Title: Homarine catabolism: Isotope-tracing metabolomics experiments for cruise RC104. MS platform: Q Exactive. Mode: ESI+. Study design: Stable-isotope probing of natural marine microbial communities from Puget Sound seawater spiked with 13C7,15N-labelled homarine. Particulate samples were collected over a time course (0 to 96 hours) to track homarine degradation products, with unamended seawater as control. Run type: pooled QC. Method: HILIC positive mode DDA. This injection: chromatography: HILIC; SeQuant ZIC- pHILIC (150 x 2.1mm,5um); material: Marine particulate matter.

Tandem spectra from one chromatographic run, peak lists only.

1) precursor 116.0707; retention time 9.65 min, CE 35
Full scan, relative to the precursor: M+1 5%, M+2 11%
70.0658 | 100
116.0708 | 32

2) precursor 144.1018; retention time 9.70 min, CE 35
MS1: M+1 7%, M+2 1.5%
58.0659 | 2
144.1018 | 100

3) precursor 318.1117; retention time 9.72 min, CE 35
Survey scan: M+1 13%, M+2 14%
52.9626 | 3
55.0256 | 3
60.9992 | 3
62.9396 | 3
201.0069 | 4
219.0170 | 10
230.0331 | 12
248.0437 | 52
254.0332 | 25
268.0492 | 7
270.0646 | 20
272.0436 | 13
272.0802 | 18
272.9530 | 7
288.0750 | 14
290.0905 | 72
290.8819 | 4
293.0807 | 5
295.0960 | 70
295.9699 | 4
313.1065 | 100
318.1119 | 18

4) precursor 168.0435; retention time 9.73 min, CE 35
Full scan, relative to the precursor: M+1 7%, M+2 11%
78.0226 | 3
84.0120 | 7
96.8610 | 2
100.0247 | 3
101.0255 | 3
102.0223 | 82
104.0017 | 4
118.0354 | 3
120.0327 | 66
121.0157 | 3
122.0119 | 35
123.0113 | 2
125.0381 | 9
127.0175 | 3
140.0041 | 3
140.0224 | 15
143.0487 | 8
145.0277 | 100
151.1228 | 2
163.0199 | 13
163.0383 | 38
168.0437 | 15

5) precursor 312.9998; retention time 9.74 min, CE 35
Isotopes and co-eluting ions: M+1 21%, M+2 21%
91.0548 | 100
140.9815 | 12
149.0235 | 37
176.0259 | 18
182.0490 | 14
190.9388 | 13
213.9553 | 13
227.9326 | 14
252.0749 | 14
308.0574 | 34

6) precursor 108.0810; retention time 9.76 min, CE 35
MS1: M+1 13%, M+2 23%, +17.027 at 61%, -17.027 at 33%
67.0550 | 2
108.0811 | 100

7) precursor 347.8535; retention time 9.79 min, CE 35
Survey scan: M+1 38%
59.0480 | 62
107.8916 | 72
280.9205 | 72
301.1611 | 69
307.0629 | 74
324.9479 | 100

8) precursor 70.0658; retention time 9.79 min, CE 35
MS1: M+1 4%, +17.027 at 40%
68.0502 | 2
70.0658 | 100

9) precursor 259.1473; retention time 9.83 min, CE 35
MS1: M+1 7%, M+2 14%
51.0603 | 6
70.0658 | 7
129.0239 | 8
156.9747 | 11
171.1169 | 7
174.9853 | 36
179.9905 | 35
189.9425 | 8
194.9905 | 59
198.0017 | 29
200.1160 | 19
211.9577 | 9
212.9535 | 100
213.0009 | 51
213.9554 | 18
217.1591 | 12
226.1812 | 8
230.9636 | 31
231.1743 | 9
235.9677 | 42
236.0171 | 73
254.0273 | 55

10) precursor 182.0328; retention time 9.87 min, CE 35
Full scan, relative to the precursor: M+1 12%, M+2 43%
58.9541 | 6
99.9711 | 2
99.9803 | 9
117.9907 | 70
119.0493 | 2
123.0208 | 1
123.0443 | 3
134.9990 | 1
136.0010 | 100
136.0757 | 8
141.0064 | 12
147.0440 | 1
154.0102 | 6
159.0169 | 21
165.0545 | 4
168.0783 | 4
177.0262 | 3
182.0329 | 2

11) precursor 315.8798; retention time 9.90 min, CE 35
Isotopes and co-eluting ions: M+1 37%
52.0398 | 68
120.0810 | 69
214.1965 | 74
226.8307 | 96
242.9129 | 100
286.1898 | 78

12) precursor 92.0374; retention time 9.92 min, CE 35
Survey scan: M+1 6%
52.0190 | 100
61.0030 | 7
65.0267 | 30
67.0486 | 7
74.0608 | 8
92.0373 | 9
